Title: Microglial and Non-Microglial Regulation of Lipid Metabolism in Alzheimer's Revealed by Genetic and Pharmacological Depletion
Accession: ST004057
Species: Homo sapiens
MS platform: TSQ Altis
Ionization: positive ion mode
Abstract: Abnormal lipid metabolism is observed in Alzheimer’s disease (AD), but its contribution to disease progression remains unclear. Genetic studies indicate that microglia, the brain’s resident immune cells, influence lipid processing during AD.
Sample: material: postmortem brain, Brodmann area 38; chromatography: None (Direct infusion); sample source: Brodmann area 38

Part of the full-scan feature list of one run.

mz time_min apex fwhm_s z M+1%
473.2 0.59 4.5e5 3 - -
361.2 0.59 4.2e5 2 - -
345.1 0.59 4.1e5 3 - -
230.1 0.59 4.0e5 3 - -
553.2 0.59 3.4e5 5 - -
206.0 0.59 3.3e5 3 - -
319.1 0.59 3.0e5 3 - -
397.1 0.59 2.3e5 3 1 18
455.2 0.59 1.9e5 3 - -
454.2 0.59 1.9e5 4 - -
540.3 0.59 1.8e5 4 - -
477.2 0.59 1.5e5 4 - -
476.4 0.59 1.3e5 3 - -
494.2 0.59 1.2e5 5 - -
430.3 0.59 9.1e4 2 - -
318.1 0.59 9.0e4 5 - -
201.1 0.60 1.4e6 3 1 14
241.0 0.60 1.0e6 3 - -
240.1 0.60 6.0e5 3 - -
274.1 0.60 5.3e5 3 - -
293.1 0.61 2.3e6 3 1 5
265.2 0.61 8.0e5 3 - -
413.2 0.61 7.8e5 3 1 28
267.1 0.61 5.4e5 4 - -
371.1 0.61 5.2e5 3 1 23
266.1 0.61 4.6e5 3 - -
309.1 0.61 3.8e5 4 - -
320.2 0.61 3.2e5 3 - -
286.1 0.61 3.0e5 3 - -
377.3 0.61 3.0e5 3 - -
332.2 0.61 2.5e5 4 - -
390.2 0.61 1.5e5 3 - -
598.8 0.61 1.4e5 7 - -
378.0 0.61 1.3e5 6 - -
574.9 0.61 9.8e4 26 - -
594.7 0.61 9.0e4 7 - -
380.2 0.61 6.6e4 9 - -
249.1 0.63 1.7e6 3 1 18
281.1 0.63 1.2e6 3 1 11
269.1 0.63 1.1e6 3 - -
291.1 0.63 6.0e5 3 1 10
388.2 0.63 5.5e5 6 - -
404.3 0.63 5.5e5 4 1 42
290.1 0.63 5.0e5 3 - -
317.1 0.63 4.2e5 3 - -
429.2 0.63 4.0e5 3 - -
428.2 0.63 4.0e5 3 - -
315.2 0.63 4.0e5 3 - -
299.1 0.63 3.7e5 6 - -
270.1 0.63 3.5e5 3 - -
521.3 0.63 3.3e5 3 - -
403.7 0.63 3.3e5 6 - -
430.2 0.63 3.2e5 6 - -
389.2 0.63 3.0e5 5 - -
427.4 0.63 2.9e5 3 - -
347.1 0.63 2.8e5 3 - -
486.2 0.63 2.6e5 3 1 43
348.2 0.63 2.5e5 3 - -
442.2 0.63 2.2e5 3 - -
248.1 0.63 2.1e5 3 - -
316.1 0.63 2.0e5 3 - -
307.1 0.63 1.9e5 5 1 21
492.2 0.63 1.7e5 4 1 45
288.1 0.63 9.6e4 3 - -
435.2 0.63 9.5e4 3 - -
553.3 0.67 6.2e5 5 - -
497.3 0.67 4.4e5 4 - -
572.3 0.67 3.2e5 3 1 49
541.2 0.67 3.1e5 3 - -
406.2 0.67 3.1e5 4 - -
498.3 0.67 2.9e5 4 - -
590.8 0.67 2.8e5 6 - -
499.3 0.67 2.6e5 3 - -
407.1 0.67 2.4e5 5 - -
544.2 0.67 2.4e5 5 - -
357.1 0.67 2.1e5 10 - -
595.1 0.67 1.8e5 7 - -
353.1 0.67 1.8e5 6 - -
501.3 0.67 1.8e5 5 - -
500.3 0.67 1.6e5 3 1 23
555.1 0.67 1.5e5 6 - -
415.2 0.67 1.4e5 3 - -
458.2 0.67 1.3e5 3 - -
585.9 0.67 1.3e5 6 - -
457.4 0.67 1.2e5 8 - -
444.2 0.67 7.4e4 5 - -
205.0 0.68 1.1e6 5 - -
206.0 0.68 9.7e5 3 - -
295.1 0.68 6.8e5 3 - -
532.3 0.68 5.9e5 2 1 21
369.3 0.68 5.9e5 4 1 20
488.2 0.68 5.9e5 3 1 30
271.1 0.68 5.5e5 3 - -
297.1 0.68 5.4e5 3 - -
207.1 0.68 5.4e5 5 - -
322.1 0.68 4.7e5 3 - -
421.2 0.68 4.6e5 3 1 15
563.5 0.68 4.3e5 4 1 38
507.3 0.68 4.3e5 3 - -
294.1 0.68 3.5e5 3 - -
238.1 0.68 3.2e5 3 - -
434.2 0.68 2.9e5 4 1 33
258.1 0.68 2.9e5 3 - -
562.2 0.68 2.8e5 3 - -
259.0 0.68 2.8e5 3 - -
446.2 0.68 2.7e5 4 1 25
347.1 0.68 2.6e5 3 - -
535.2 0.68 2.3e5 3 1 35
473.2 0.68 2.3e5 3 1 20
551.3 0.68 2.3e5 3 - -
433.3 0.68 2.0e5 3 - -
531.4 0.68 2.0e5 3 - -
591.8 0.68 1.9e5 7 - -
340.1 0.68 1.9e5 3 - -
445.3 0.68 1.8e5 3 - -
346.2 0.68 1.7e5 2 - -
592.8 0.68 1.6e5 14 - -
459.2 0.68 1.6e5 3 - -
409.2 0.68 1.5e5 4 - -
586.9 0.68 1.3e5 6 - -
341.1 0.68 1.2e5 5 - -
559.4 0.68 1.0e5 6 - -
472.4 0.68 8.9e4 3 - -
239.0 0.69 1.9e6 3 1 8
441.3 0.69 1.7e6 4 1 33
209.0 0.69 8.4e5 3 1 10
241.0 0.69 7.6e5 3 1 16
317.1 0.69 7.0e5 3 1 12
385.2 0.69 6.8e5 2 1 21
586.4 0.69 6.2e5 4 - -
587.3 0.69 5.8e5 4 1 27
350.1 0.69 5.8e5 3 - -
560.3 0.69 3.9e5 4 1 43
487.4 0.69 3.8e5 3 - -
212.1 0.69 3.6e5 3 - -
345.1 0.69 3.1e5 3 - -
351.1 0.69 2.9e5 3 - -
567.2 0.69 2.8e5 3 1 49
524.2 0.69 2.6e5 3 - -
219.1 0.69 2.5e5 5 - -
523.4 0.69 2.0e5 3 - -
440.5 0.69 1.9e5 5 - -
355.2 0.69 1.7e5 3 - -
408.2 0.69 1.6e5 3 - -
288.2 0.69 1.2e5 3 - -
278.2 0.69 1.0e5 3 - -
565.9 0.69 9.6e4 5 - -
558.0 0.69 8.2e4 13 - -
550.1 0.69 8.0e4 4 - -
251.1 0.71 1.3e6 3 1 20
269.0 0.71 1.1e6 3 - -
235.0 0.71 1.0e6 3 - -
423.2 0.71 6.6e5 5 1 18
373.2 0.71 6.0e5 3 - -
361.1 0.71 5.9e5 3 1 13
565.3 0.71 5.3e5 4 1 45
275.1 0.71 4.6e5 3 1 11
451.4 0.71 4.5e5 5 - -
302.1 0.71 4.3e5 3 - -
393.2 0.71 4.2e5 3 - -
329.2 0.71 4.0e5 3 - -
452.2 0.71 4.0e5 2 - -
313.1 0.71 3.6e5 3 1 12
508.2 0.71 3.0e5 4 1 25
374.1 0.71 2.9e5 3 - -
528.2 0.71 2.7e5 4 - -
527.4 0.71 2.6e5 4 1 22
208.0 0.71 2.6e5 4 - -
577.4 0.71 2.2e5 4 - -
375.1 0.71 1.7e5 5 1 21
515.1 0.71 1.7e5 6 - -
328.2 0.71 1.6e5 3 - -
231.1 0.71 1.4e5 10 - -
584.3 0.71 8.0e4 10 - -
478.2 0.71 7.1e4 12 - -
245.1 0.72 7.1e6 3 1 19
244.1 0.72 7.5e5 3 - -
335.2 0.72 7.3e5 3 1 17
303.1 0.72 5.6e5 3 - -
304.2 0.72 5.0e5 3 - -
453.2 0.72 4.5e5 2 1 15
516.2 0.72 4.2e5 3 1 35
427.2 0.72 3.1e5 3 1 36
330.1 0.72 2.9e5 2 - -
331.1 0.72 2.6e5 3 - -
503.3 0.72 2.0e5 3 - -
426.3 0.72 1.9e5 3 - -
515.4 0.72 1.5e5 6 - -
461.0 0.72 1.4e5 3 1 33
504.2 0.72 1.3e5 4 - -
493.4 0.72 8.7e4 5 - -
576.9 0.73 9.7e4 18 - -
585.5 0.73 9.0e4 10 - -
582.7 0.73 6.6e4 7 - -
545.4 0.75 2.0e5 3 - -
543.1 0.75 1.4e5 5 - -
553.2 0.75 1.4e5 3 - -
570.1 0.75 1.1e5 6 - -
544.7 0.75 1.1e5 5 - -
404.2 0.76 1.1e5 4 - -
403.4 0.76 9.6e4 6 - -
571.9 0.78 8.1e4 6 - -
563.0 0.79 1.8e5 6 - -
555.5 0.79 7.7e4 11 - -
309.1 0.80 4.7e5 3 - -
293.1 0.80 4.0e5 3 - -
302.1 0.80 2.7e5 3 - -
296.0 0.80 2.6e5 3 - -
303.1 0.80 2.5e5 3 - -
304.2 0.80 2.3e5 3 - -
306.1 0.80 1.6e5 3 - -
583.2 0.80 6.8e4 3 - -
508.5 0.82 7.4e4 5 - -
504.3 0.82 7.1e4 6 - -
510.4 0.82 6.9e4 4 - -
242.0 0.83 8.7e4 3 - -
575.7 0.84 9.5e4 10 - -
592.2 0.88 9.6e4 14 - -
573.9 0.90 7.7e4 4 - -
399.6 0.91 9.0e4 8 - -
